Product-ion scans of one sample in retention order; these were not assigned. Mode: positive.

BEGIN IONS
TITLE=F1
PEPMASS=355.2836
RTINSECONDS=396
77.0061 6
103.0504 5
113.0287 5
147.0849 5
155.1221 5
187.0652 6
214.9111 5
226.9502 5
267.2604 6
280.1188 8
302.8332 6
325.1167 7
329.9857 5
331.3079 5
338.3170 7
353.2551 5
353.3210 6
355.2804 100
END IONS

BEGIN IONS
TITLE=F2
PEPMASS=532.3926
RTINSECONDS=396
104.1054 9
110.8905 12
156.1398 9
164.0106 9
176.0253 9
176.9946 10
279.0008 9
292.2919 14
303.0430 11
352.1590 9
381.2089 14
415.6625 9
444.1369 9
446.2692 12
502.2208 9
514.3063 18
529.1732 11
532.3896 100
END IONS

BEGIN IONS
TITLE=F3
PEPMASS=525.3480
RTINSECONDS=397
88.0402 8
104.1098 12
117.0924 8
135.0702 8
137.1316 8
177.1125 8
184.0730 21
341.3062 14
343.3100 8
366.2234 7
422.2896 8
485.5292 8
487.6514 8
504.2327 11
508.2647 9
522.3393 12
523.3549 14
525.3475 100
END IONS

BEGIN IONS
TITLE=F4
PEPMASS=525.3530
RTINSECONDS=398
89.0608 16
104.1086 12
133.0890 10
176.1349 9
233.1846 12
271.3217 10
310.6856 12
341.2995 36
344.2018 11
354.2983 14
421.2701 30
436.0416 14
482.0047 11
488.2569 15
507.3012 12
520.4980 10
523.3474 16
525.3535 100
END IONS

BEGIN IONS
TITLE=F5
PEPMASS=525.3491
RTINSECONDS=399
106.0483 20
140.0636 7
155.0097 10
184.0711 14
186.1261 9
189.0231 8
195.1916 7
198.9812 7
273.1923 7
339.2989 7
341.3064 42
353.7320 7
354.3018 10
421.2751 7
426.3165 7
431.9990 7
449.8638 13
525.3546 100
END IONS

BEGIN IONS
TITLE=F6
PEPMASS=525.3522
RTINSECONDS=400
104.1054 9
133.0848 9
173.0293 11
184.0738 16
284.3079 9
327.2088 13
334.2892 12
339.2940 16
341.3099 71
354.3053 16
359.1369 9
421.2762 29
441.4435 10
473.6926 12
485.1684 12
522.3576 11
523.6183 9
525.3512 100
END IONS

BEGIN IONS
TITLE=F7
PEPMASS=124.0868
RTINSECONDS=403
99.9469 5
116.9726 4
124.0886 100
END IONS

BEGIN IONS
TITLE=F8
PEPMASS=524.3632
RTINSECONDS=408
104.1074 9
125.0011 15
184.0742 100
273.1824 6
321.1901 6
341.3055 37
342.3087 6
353.3006 7
380.1256 6
407.9538 6
421.2625 10
464.3246 7
479.3380 5
495.8104 5
506.3580 5
509.4065 5
522.3838 6
524.3676 33
END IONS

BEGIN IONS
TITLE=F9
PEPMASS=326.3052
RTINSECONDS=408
83.0856 7
93.0665 9
107.0856 9
121.0766 7
134.9926 11
179.1821 11
186.7834 7
189.0049 13
247.2429 10
267.0951 8
287.0431 6
303.1816 19
308.2944 10
309.2768 9
310.2941 15
311.2799 7
319.1659 10
326.3024 100
END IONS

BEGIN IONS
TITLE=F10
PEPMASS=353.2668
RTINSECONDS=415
95.0183 3
99.0596 3
113.0720 4
139.9935 3
147.0800 3
184.0732 3
232.1445 4
306.9216 4
310.9188 3
331.3045 7
332.3017 6
335.2947 4
335.7883 3
336.2881 4
339.3456 4
341.1913 3
351.3033 3
353.2668 100
END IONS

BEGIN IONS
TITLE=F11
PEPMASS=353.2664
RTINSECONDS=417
81.0709 4
107.9695 4
109.0400 6
112.0290 5
133.0698 3
149.1009 3
149.9817 3
184.0752 4
260.1170 3
273.2510 3
321.7433 3
331.3008 3
332.3094 3
343.7605 4
346.6904 4
350.7535 4
351.2611 8
353.2662 100
END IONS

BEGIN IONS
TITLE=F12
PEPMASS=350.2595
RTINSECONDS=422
81.0690 5
112.0292 8
131.0011 6
132.0083 5
149.0130 9
182.0841 4
200.0261 4
223.0495 7
231.1484 10
295.1885 4
313.2020 11
313.2794 5
314.2128 7
314.2728 6
331.1916 8
331.2183 21
346.3880 4
350.2605 100
END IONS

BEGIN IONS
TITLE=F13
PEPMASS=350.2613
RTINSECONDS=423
81.0727 6
96.9538 8
130.9993 11
161.1329 6
171.0176 7
184.0706 6
223.0539 5
231.1418 13
240.2433 8
269.1852 7
297.1430 7
313.2096 10
313.2721 9
331.2133 11
331.2974 7
332.2283 8
335.1574 6
350.2587 100
END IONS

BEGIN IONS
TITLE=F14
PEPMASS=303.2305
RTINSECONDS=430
80.0455 2
86.0956 3
134.0293 2
165.1622 2
186.1373 3
220.1272 2
221.1516 2
238.1367 2
269.1858 2
283.2820 2
283.9801 2
301.2046 3
303.2301 100
END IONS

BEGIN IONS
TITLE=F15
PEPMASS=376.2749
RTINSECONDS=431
95.0887 48
107.0843 67
111.0846 65
131.0048 77
135.1206 69
149.0118 58
149.0561 44
169.0324 54
177.1580 56
179.0958 54
206.0125 65
265.2608 100
278.1679 69
321.1238 48
339.2196 44
351.1180 46
357.3033 58
376.2773 96
END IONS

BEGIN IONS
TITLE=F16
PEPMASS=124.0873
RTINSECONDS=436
116.9702 5
124.0889 100
END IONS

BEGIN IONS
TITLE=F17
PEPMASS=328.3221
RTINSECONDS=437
81.0698 3
85.1021 3
130.9955 8
140.0775 5
184.0735 4
190.0205 4
193.1791 4
219.0256 4
257.1268 3
266.2458 4
266.2841 4
292.0203 3
310.3132 12
312.2957 3
328.3230 100
END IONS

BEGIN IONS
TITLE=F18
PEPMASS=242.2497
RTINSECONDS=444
83.0830 7
84.0820 10
97.1041 14
109.0866 5
113.0698 9
134.0957 8
194.0814 6
198.1388 10
206.1431 10
242.2502 100
END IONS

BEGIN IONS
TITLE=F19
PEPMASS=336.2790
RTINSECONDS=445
93.0568 47
149.0728 47
179.0851 44
196.1189 49
300.2261 47
301.1423 49
318.3159 70
331.2160 100
334.2619 44
END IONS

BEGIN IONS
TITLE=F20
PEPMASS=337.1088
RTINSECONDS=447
81.0709 2
95.0884 6
121.1078 2
129.0909 3
151.1017 2
168.0383 2
213.1149 2
214.8666 1
229.0857 2
257.2512 2
274.9450 2
293.2151 1
303.2290 2
331.2123 7
332.2198 2
335.2115 2
335.2445 2
337.1078 100
END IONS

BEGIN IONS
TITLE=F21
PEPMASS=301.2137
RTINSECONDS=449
81.0734 2
83.0824 2
85.0853 2
97.0844 2
100.1187 2
124.1269 2
138.1444 3
145.0436 2
151.1548 2
222.2250 2
238.8490 2
240.2462 5
257.2508 5
258.2519 27
259.2427 2
276.2580 11
299.2778 3
301.2133 100
END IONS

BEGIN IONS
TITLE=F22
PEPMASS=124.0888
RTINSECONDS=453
123.0918 10
123.9669 6
124.0380 5
124.0675 6
124.0879 100
END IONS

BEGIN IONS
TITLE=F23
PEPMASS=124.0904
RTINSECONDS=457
123.0833 5
124.0411 5
124.0870 100
124.1146 9
END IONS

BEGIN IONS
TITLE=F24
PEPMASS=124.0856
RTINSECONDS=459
81.0713 7
83.0598 5
124.0894 100
END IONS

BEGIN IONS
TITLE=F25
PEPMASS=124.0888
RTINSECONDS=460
100.9467 3
124.0884 100
END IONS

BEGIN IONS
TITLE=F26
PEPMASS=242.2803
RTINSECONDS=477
85.1032 6
99.1141 6
107.9669 9
182.0609 10
185.8892 8
242.2828 100
END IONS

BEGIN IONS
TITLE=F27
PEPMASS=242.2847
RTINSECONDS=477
101.0680 6
156.8884 4
168.0863 4
184.8846 6
242.2867 100
END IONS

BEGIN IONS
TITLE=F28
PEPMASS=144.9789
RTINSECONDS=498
85.0395 7
120.9724 3
121.1478 6
121.9663 100
122.9662 6
127.9786 4
131.9629 12
133.9514 4
142.9872 4
144.9794 26
END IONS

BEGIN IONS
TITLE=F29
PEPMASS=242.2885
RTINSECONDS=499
80.9483 5
90.9732 8
160.9628 5
184.8923 12
185.0911 5
238.8770 5
242.2856 100
END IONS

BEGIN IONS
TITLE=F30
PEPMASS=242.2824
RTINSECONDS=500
85.0925 68
153.0947 61
184.8249 51
194.9088 46
224.0927 46
229.1128 100
233.8980 39
END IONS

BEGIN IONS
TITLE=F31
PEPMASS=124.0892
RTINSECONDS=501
84.0459 1
84.0634 2
119.9657 2
124.0883 100
END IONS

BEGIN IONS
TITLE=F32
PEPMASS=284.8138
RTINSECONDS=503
80.9474 26
90.9802 40
95.0851 28
97.0887 31
111.1189 44
185.1372 35
210.8908 55
224.2291 28
225.2453 32
234.2053 27
238.8675 31
251.9106 29
252.1440 45
261.8998 77
266.2498 27
266.2838 36
279.9129 100
283.2843 53
END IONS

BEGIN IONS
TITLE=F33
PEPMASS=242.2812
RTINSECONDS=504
137.0707 65
184.8891 100
240.0367 82
END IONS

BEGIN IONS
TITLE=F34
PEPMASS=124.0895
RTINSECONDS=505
83.0585 3
84.0446 1
84.9437 1
102.9594 1
115.9636 1
124.0884 100
END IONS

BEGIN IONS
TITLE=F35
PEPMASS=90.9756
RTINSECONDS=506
78.9971 29
88.0040 100
89.0006 45
END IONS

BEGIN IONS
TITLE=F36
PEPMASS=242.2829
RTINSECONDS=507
85.1020 100
90.9717 28
157.9772 28
181.1646 33
182.8937 27
184.8892 37
227.0721 33
END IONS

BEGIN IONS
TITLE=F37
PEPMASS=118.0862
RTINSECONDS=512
100.1075 2
118.0862 100
END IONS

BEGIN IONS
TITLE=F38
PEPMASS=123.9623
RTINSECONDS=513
82.0640 22
82.9585 26
83.0614 41
115.9599 33
116.9731 42
123.9654 100
END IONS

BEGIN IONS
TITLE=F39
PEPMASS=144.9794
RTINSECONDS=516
85.0399 3
103.9569 4
119.9756 2
121.9658 100
122.9740 4
126.0298 3
131.9624 21
144.9827 33
END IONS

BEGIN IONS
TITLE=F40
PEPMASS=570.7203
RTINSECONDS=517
117.0890 21
157.1069 9
175.1351 10
184.8882 10
188.9107 7
242.1059 7
256.0659 9
273.7698 8
286.2563 7
369.0118 8
413.2863 8
436.7858 11
503.7283 9
519.3369 8
532.3417 8
568.5690 10
569.0279 8
570.7152 100
END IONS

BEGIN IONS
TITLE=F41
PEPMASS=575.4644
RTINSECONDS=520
128.9521 11
134.9833 9
190.9067 8
267.1270 10
284.8282 8
293.9798 10
310.8321 10
316.0053 10
350.7360 9
368.7770 10
482.7902 12
504.3962 11
543.3798 10
572.0659 9
572.4568 8
573.4544 19
573.4918 11
575.4672 100
END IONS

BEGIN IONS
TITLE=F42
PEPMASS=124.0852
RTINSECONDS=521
83.0617 1
102.9538 1
116.9720 1
124.0867 100
END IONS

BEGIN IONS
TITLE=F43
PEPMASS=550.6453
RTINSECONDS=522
82.9482 42
117.0918 41
121.0990 30
158.9670 42
175.0221 43
184.8939 46
208.1052 33
252.2456 30
257.9571 30
264.2682 83
282.2853 33
298.3417 100
299.3526 49
342.7663 32
343.9704 32
504.6778 45
530.3318 36
532.5018 33
END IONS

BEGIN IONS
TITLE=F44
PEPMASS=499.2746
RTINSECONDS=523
115.9648 8
126.0264 8
158.9590 8
162.9076 14
163.9114 10
184.8951 10
226.9581 12
252.8782 11
284.8141 55
290.8299 9
298.9819 8
320.8575 14
344.7661 8
388.8474 11
439.2794 12
496.3377 8
496.8271 8
499.2765 100
END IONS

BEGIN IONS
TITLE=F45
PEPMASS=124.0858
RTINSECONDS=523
83.0597 4
124.0881 100
END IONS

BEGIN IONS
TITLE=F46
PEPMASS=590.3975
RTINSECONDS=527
90.9653 5
168.0589 5
184.8914 11
186.0622 5
186.1231 6
215.1486 5
284.8146 5
302.7891 5
310.3107 11
352.8062 9
353.8073 6
530.9312 5
587.4507 6
587.5484 100
588.3738 6
588.4564 5
588.5559 62
590.4035 85
END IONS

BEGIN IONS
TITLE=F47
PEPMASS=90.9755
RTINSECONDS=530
87.5042 23
88.0044 100
90.9755 12
END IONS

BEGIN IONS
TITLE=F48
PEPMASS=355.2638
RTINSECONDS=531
107.0827 10
138.1278 8
145.1031 9
158.9720 10
190.8999 9
199.1518 19
213.1693 7
226.1153 7
226.8977 7
227.1754 7
230.1424 7
300.2116 17
327.2501 12
327.8555 11
330.9472 12
339.2424 10
353.7485 7
355.2689 100
END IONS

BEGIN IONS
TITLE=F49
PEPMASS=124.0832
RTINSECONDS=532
83.0616 100
98.9614 28
115.9649 53
116.9717 29
END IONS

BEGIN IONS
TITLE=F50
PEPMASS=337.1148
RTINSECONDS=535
93.0722 79
100.0778 82
172.0320 73
184.1723 52
194.1058 100
195.0873 85
218.1547 64
240.2164 70
258.0661 67
334.1918 61
334.8468 61
335.1775 48
END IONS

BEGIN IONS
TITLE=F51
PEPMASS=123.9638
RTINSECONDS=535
83.0600 100
95.0423 44
108.1155 70
123.9615 88
END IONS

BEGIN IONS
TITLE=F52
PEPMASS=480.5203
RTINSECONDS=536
82.9445 50
133.0904 40
214.0506 62
216.9332 64
226.9550 44
252.8663 48
257.2523 38
269.8813 40
284.8113 100
324.0152 42
334.3383 52
342.7374 40
343.7837 60
361.2483 48
372.1773 44
410.3989 38
435.4134 48
477.4144 62
END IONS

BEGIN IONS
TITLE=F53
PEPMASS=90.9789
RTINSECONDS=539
88.0058 71
89.0029 100
END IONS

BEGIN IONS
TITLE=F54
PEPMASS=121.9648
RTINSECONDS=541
94.0628 11
103.9396 8
105.0728 6
121.9659 100
END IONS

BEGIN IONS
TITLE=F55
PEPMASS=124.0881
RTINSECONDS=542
83.0587 1
84.0787 1
96.0789 1
107.0613 1
115.9626 2
116.9691 1
124.0862 100
END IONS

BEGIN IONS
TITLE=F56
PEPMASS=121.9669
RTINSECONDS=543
83.0601 100
END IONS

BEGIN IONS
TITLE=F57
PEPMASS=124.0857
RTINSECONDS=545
83.0616 1
115.9623 1
116.9717 1
124.0873 100
END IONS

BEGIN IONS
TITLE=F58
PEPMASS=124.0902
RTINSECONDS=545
83.0611 3
107.0609 1
116.9708 3
124.0870 100
END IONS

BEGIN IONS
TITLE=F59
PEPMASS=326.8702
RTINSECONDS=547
90.9762 100
91.9799 9
119.9801 6
148.0059 7
154.9823 5
158.9662 65
159.9726 6
189.0488 6
190.9006 10
217.8795 5
222.0885 6
231.0831 6
233.8987 14
238.8741 9
279.9018 12
281.9050 10
284.9094 6
325.2289 17
END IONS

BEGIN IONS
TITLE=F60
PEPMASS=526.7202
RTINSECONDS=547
84.0810 7
90.9790 16
117.9574 7
184.8924 13
188.9041 7
190.9025 100
191.8679 7
192.9015 8
208.9115 21
226.9130 7
226.9525 14
284.9601 9
347.7808 8
352.8014 7
412.8609 9
472.7068 7
507.0397 14
524.5571 7
END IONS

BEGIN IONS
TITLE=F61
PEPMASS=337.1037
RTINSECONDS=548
83.0853 4
95.0815 2
129.0561 5
132.9899 4
163.0728 3
169.0314 5
200.9508 3
238.9409 4
241.0123 4
270.9031 3
281.1712 4
297.0510 3
319.2948 2
337.1078 100
END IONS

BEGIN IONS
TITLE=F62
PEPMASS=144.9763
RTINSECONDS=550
103.9537 3
104.0462 2
121.9330 5
121.9658 100
122.9681 7
123.9659 9
131.9605 13
END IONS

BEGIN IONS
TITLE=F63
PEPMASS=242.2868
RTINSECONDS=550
107.9691 10
148.9580 5
162.9127 6
172.1121 3
179.1542 7
198.9947 5
226.1801 3
238.8743 4
242.2859 100
END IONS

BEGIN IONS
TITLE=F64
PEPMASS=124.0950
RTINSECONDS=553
105.9490 100
END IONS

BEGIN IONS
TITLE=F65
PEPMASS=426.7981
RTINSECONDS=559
90.9768 100
123.0428 7
162.9843 6
169.0398 8
173.1385 8
184.8898 6
190.9027 26
190.9761 6
208.9188 10
222.9734 6
260.9478 7
269.8749 7
286.1232 7
298.3448 9
311.8340 10
315.1837 7
333.2390 6
375.0180 6
END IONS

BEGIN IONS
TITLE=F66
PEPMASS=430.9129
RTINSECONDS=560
90.9756 18
95.0851 9
158.9554 14
160.9689 8
165.0930 11
189.0856 7
204.9061 7
210.9901 10
226.9506 100
257.1014 8
262.9448 10
293.0845 9
297.1187 9
304.9772 8
410.9741 7
429.2805 44
429.3186 41
429.3705 20
END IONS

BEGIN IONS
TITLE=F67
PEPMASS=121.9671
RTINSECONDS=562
121.9374 13
121.9670 100
122.0675 38
122.0932 12
END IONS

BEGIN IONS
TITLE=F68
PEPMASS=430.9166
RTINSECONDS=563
90.9766 52
158.9635 28
184.8969 15
190.9044 10
205.0149 8
209.9155 9
226.9526 100
236.9841 8
259.9014 8
294.9476 11
298.0211 8
318.8682 13
321.1368 10
345.2315 8
362.9165 9
382.9246 8
429.3147 15
429.3746 10
END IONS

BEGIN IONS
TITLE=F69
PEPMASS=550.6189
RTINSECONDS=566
90.9767 19
129.0727 14
187.0306 14
208.0588 17
216.9212 23
240.2716 16
244.9388 14
252.2725 13
276.8792 13
297.3279 13
298.3495 100
299.3492 25
382.9274 13
455.9937 15
458.0240 16
468.9744 19
548.6130 26
549.0400 16
END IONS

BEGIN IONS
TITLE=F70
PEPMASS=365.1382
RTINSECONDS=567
90.9769 51
95.0323 6
158.9668 35
163.0266 6
175.1573 6
203.0948 6
225.1038 5
226.9502 49
240.9713 6
247.1252 7
252.8412 8
279.1428 8
298.9458 7
305.1149 7
309.1834 7
363.1377 6
363.2116 6
365.1418 100
END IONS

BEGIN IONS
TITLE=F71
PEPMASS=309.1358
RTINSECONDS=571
82.9461 57
90.9779 64
109.1032 40
125.0223 69
158.9609 100
163.0760 88
169.0281 71
187.0863 43
193.1207 43
195.9734 48
227.1089 45
237.0722 48
242.8382 55
253.1463 48
307.1561 60
END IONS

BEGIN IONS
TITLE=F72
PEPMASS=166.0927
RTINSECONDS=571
85.0751 9
96.9208 14
107.0525 13
124.0869 100
125.0874 10
126.0619 8
148.0890 17
END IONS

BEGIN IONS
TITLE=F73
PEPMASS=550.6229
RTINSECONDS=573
158.9579 2
162.9972 2
174.9803 2
186.8899 2
205.0534 2
216.9219 3
226.9565 3
238.0950 2
298.3154 3
298.3494 9
299.3570 2
327.1117 2
484.9128 2
518.9611 2
547.3799 6
548.3223 2
548.6028 2
550.6301 100
END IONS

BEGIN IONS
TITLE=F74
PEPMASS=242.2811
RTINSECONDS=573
85.1025 6
107.9635 16
113.1348 6
125.9797 7
157.9695 7
186.2115 5
226.1170 7
242.2845 100
END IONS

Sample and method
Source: Homo sapiens
Acquired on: impact
Material: feces
Time: day 2
Clinical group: healthy
Extract: ethanol-water (9:1)
Method: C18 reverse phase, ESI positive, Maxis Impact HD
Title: Malawi Legume Study
Tags: Stool, metabolomics
Accession: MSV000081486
